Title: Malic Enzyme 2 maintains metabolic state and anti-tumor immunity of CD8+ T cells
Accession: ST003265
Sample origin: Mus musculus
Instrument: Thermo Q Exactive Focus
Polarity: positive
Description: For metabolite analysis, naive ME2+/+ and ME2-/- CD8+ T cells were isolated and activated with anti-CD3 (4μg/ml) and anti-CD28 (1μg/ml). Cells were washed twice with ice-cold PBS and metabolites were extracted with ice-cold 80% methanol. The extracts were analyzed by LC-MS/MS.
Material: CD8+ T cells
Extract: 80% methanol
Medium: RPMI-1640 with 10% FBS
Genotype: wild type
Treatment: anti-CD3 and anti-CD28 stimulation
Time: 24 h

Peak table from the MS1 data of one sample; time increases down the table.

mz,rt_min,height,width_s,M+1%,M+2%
408.308,12.36,1.9e5,29,24,-
236.021,12.36,1.7e5,9,-,-
117.068,12.36,1.6e5,10,-,-
221.017,12.36,1.4e5,11,-,-
277.089,12.36,1.3e5,20,-,-
297.080,12.36,1.3e5,10,-,-
430.162,12.37,2.2e5,21,-,-
318.024,12.37,1.5e5,12,-,-
323.077,12.39,4.2e5,16,-,-
116.073,12.39,2.2e5,12,-,-
107.967,12.40,2.7e5,78,-,-
125.107,12.42,1.2e6,55,-,-
256.069,12.42,2.9e5,10,-,-
386.124,12.42,1.9e5,37,-,-
246.104,12.42,1.1e5,6,-,-
262.077,12.43,9.1e5,11,9,-
106.086,12.43,1.7e5,34,-,-
224.122,12.45,4.3e5,9,-,-
80.948,12.45,3.3e5,6,-,-
150.112,12.45,2.2e5,28,-,-
241.093,12.45,1.8e5,9,-,-
159.076,12.45,1.6e5,14,-,-
261.011,12.45,1.2e5,31,-,-
336.326,12.45,1.1e5,84,-,-
218.113,12.46,2.1e6,10,8,-
360.324,12.46,5.2e5,35,-,-
324.147,12.46,3.0e5,92,-,-
173.078,12.46,1.5e5,45,-,-
250.178,12.46,1.4e5,28,-,-
158.012,12.48,2.0e6,32,-,-
304.261,12.49,1.2e5,27,-,-
128.953,12.51,1.9e6,10,-,-
72.081,12.53,1.8e6,78,-,-
338.342,12.53,8.8e5,77,-,-
282.279,12.53,3.1e5,63,-,-
205.082,12.53,1.9e5,8,-,-
361.327,12.53,1.4e5,27,-,-
90.091,12.55,2.5e5,45,-,-
339.345,12.55,2.1e5,83,-,-
171.076,12.55,1.6e5,10,-,-
168.946,12.58,2.3e5,49,-,-
247.058,12.60,6.2e5,7,-,-
269.040,12.60,1.9e5,7,-,-
291.022,12.60,1.5e5,6,-,-
234.918,12.63,4.1e5,35,-,-
274.910,12.63,2.6e5,33,-,-
204.940,12.63,1.7e5,48,-,-
298.169,12.63,1.2e5,15,-,-
297.166,12.65,1.2e6,15,-,-
319.148,12.65,7.5e5,13,13,-
293.044,12.65,3.1e5,10,-,-
247.907,12.65,1.2e5,32,-,-
268.893,12.67,2.5e5,31,-,-
319.895,12.67,1.8e5,31,-,-
253.924,12.67,1.4e5,32,-,-
340.882,12.67,1.2e5,32,-,-
128.954,12.70,2.0e6,6,-,-
202.922,12.70,2.9e5,38,-,-
144.102,12.70,2.7e5,10,-,-
308.886,12.70,1.1e5,31,-,-
233.915,12.74,2.2e5,63,-,-
244.932,12.74,1.4e5,44,-,-
204.134,12.77,9.1e5,25,-,-
144.982,12.77,7.8e5,136,-,-
162.929,12.77,2.1e5,49,-,-
104.992,12.88,1.4e6,60,-,-
235.913,12.91,2.0e5,62,-,-
236.149,12.91,1.1e5,10,-,-
182.090,12.93,6.0e5,13,-,-
130.086,12.93,2.4e5,10,-,-
101.071,12.96,6.0e5,13,-,-
147.113,12.98,1.6e5,32,-,-
190.993,13.00,1.8e5,8,-,-
140.005,13.00,1.2e5,14,-,-
132.066,13.02,1.1e6,23,-,-
176.128,13.07,2.7e5,10,-,-
224.128,13.09,1.2e5,22,-,-
431.384,13.12,2.8e5,64,-,-
298.984,13.12,1.8e5,22,-,-
122.081,13.14,1.4e6,23,-,-
214.006,13.14,8.1e5,33,-,-
383.041,13.14,3.1e5,26,-,-
383.400,13.14,2.4e5,62,-,-
253.999,13.17,2.6e5,24,-,-
143.082,13.17,2.2e5,10,-,-
170.012,13.17,2.1e5,11,-,-
405.023,13.17,1.8e5,14,-,-
247.982,13.17,1.4e5,43,-,-
148.043,13.17,1.3e5,19,-,-
81.521,13.17,1.1e5,27,-,-
130.050,13.19,1.7e6,13,-,-
192.024,13.19,1.2e6,14,-,-
361.059,13.19,2.8e5,30,-,-
355.042,13.19,1.2e5,30,-,-
217.107,13.21,1.7e5,9,-,-
377.024,13.21,1.4e5,38,-,-
231.181,13.24,1.5e5,11,-,-
337.143,13.24,1.3e5,108,-,-
565.054,13.26,2.4e5,28,-,-
390.011,13.26,1.6e5,29,-,-
175.017,13.26,1.6e5,12,-,-
203.139,13.28,2.9e5,9,-,-
543.072,13.28,2.2e5,30,-,-
375.322,13.28,2.1e5,68,-,-
231.097,13.30,2.6e5,8,-,-
375.040,13.30,1.4e5,32,-,-
375.098,13.32,2.3e5,50,-,-
249.016,13.32,1.4e5,45,-,-
141.113,13.34,1.3e6,36,-,-
76.076,13.34,4.3e5,16,-,-
332.069,13.34,1.9e5,32,-,-
217.107,13.34,1.7e5,10,-,-
126.022,13.34,1.6e5,55,-,-
245.149,13.34,1.5e5,9,-,-
149.013,13.34,1.2e5,66,-,-
110.027,13.37,1.6e6,8,-,-
199.991,13.37,2.2e5,40,-,-
92.016,13.37,2.0e5,8,-,-
134.045,13.39,1.5e6,18,-,-
106.086,13.39,1.4e6,4,-,-
310.087,13.39,6.6e5,36,-,-
347.044,13.39,2.2e5,29,-,-
529.056,13.39,1.4e5,24,-,-
374.037,13.41,1.1e6,36,-,-
125.107,13.41,9.5e5,43,-,-
185.056,13.41,2.9e5,5,-,-
369.026,13.43,2.1e5,19,-,-
170.118,13.43,1.3e5,6,-,-
703.104,13.43,1.2e5,24,-,-
168.048,13.43,1.1e5,36,-,-
352.055,13.45,1.5e6,36,-,-
192.024,13.45,1.0e6,29,-,-
309.089,13.45,1.7e5,32,-,-
247.140,13.45,1.6e5,8,-,-
368.029,13.45,1.5e5,26,-,-
301.285,13.45,1.2e5,64,-,-
127.098,13.47,1.0e6,35,-,-
178.009,13.47,5.5e5,36,-,-
331.076,13.47,4.4e5,33,-,-
537.055,13.47,2.4e5,31,-,-
310.095,13.47,1.7e5,32,-,-
493.091,13.47,1.6e5,32,-,-
188.023,13.47,1.4e5,11,-,-
681.122,13.47,1.1e5,28,-,-
130.050,13.49,2.3e6,19,-,-
90.055,13.49,2.2e6,10,4,-
309.094,13.49,1.6e6,35,-,-
170.042,13.49,2.4e5,28,-,-
97.076,13.49,2.4e5,141,-,-
515.073,13.49,2.1e5,32,-,-
346.047,13.49,2.1e5,25,-,-
353.058,13.49,1.9e5,28,-,-
659.139,13.49,1.4e5,25,-,-
227.034,13.51,4.0e5,39,-,-
155.129,13.51,3.7e5,31,-,-
179.048,13.51,2.5e5,36,-,-
230.034,13.51,2.3e5,16,-,-
176.041,13.51,2.0e5,6,-,-
176.029,13.51,1.6e5,16,-,-
341.027,13.51,1.5e5,14,-,-
170.021,13.51,1.4e5,27,-,-
74.024,13.51,1.2e5,36,-,-
133.080,13.53,1.7e6,6,11,-
154.059,13.53,8.9e5,6,-,-
170.033,13.53,6.1e5,8,-,-
136.048,13.53,4.1e5,6,-,-
133.074,13.53,3.9e5,8,-,-
215.066,13.53,3.3e5,5,-,-
154.047,13.53,3.1e5,24,-,-
263.146,13.53,2.5e5,6,-,-
233.059,13.53,1.8e5,24,-,-
559.037,13.53,1.8e5,34,-,-
697.086,13.53,1.2e5,10,-,-
308.079,13.53,1.2e5,25,-,-
132.102,13.56,1.5e6,9,-,-
346.038,13.56,5.0e5,35,-,-
261.108,13.56,1.8e5,9,-,-
213.018,13.56,1.7e5,35,-,-
89.060,13.56,1.2e5,58,-,-
358.368,13.56,1.2e5,8,-,-
90.526,13.56,1.1e5,5,-,-
163.116,13.58,4.0e5,18,-,-
368.020,13.58,2.6e5,35,-,-
237.010,13.58,1.2e5,21,-,-
72.081,13.60,2.1e6,16,-,-
171.149,13.60,1.0e6,18,-,-
107.090,13.60,2.4e5,19,-,-
226.111,13.60,2.0e5,16,-,-
130.159,13.60,1.8e5,105,-,-
329.316,13.60,1.4e5,74,-,-
120.066,13.62,1.6e6,14,-,-
88.076,13.62,1.5e6,142,-,-
187.945,13.62,3.3e5,70,-,-
363.009,13.62,1.3e5,25,-,-
169.058,13.64,1.5e6,9,-,-
146.092,13.64,8.6e5,6,-,-
203.139,13.64,8.4e5,6,-,-
74.060,13.64,4.9e5,22,-,-
199.039,13.64,3.4e5,50,-,-
164.029,13.64,2.2e5,14,-,-
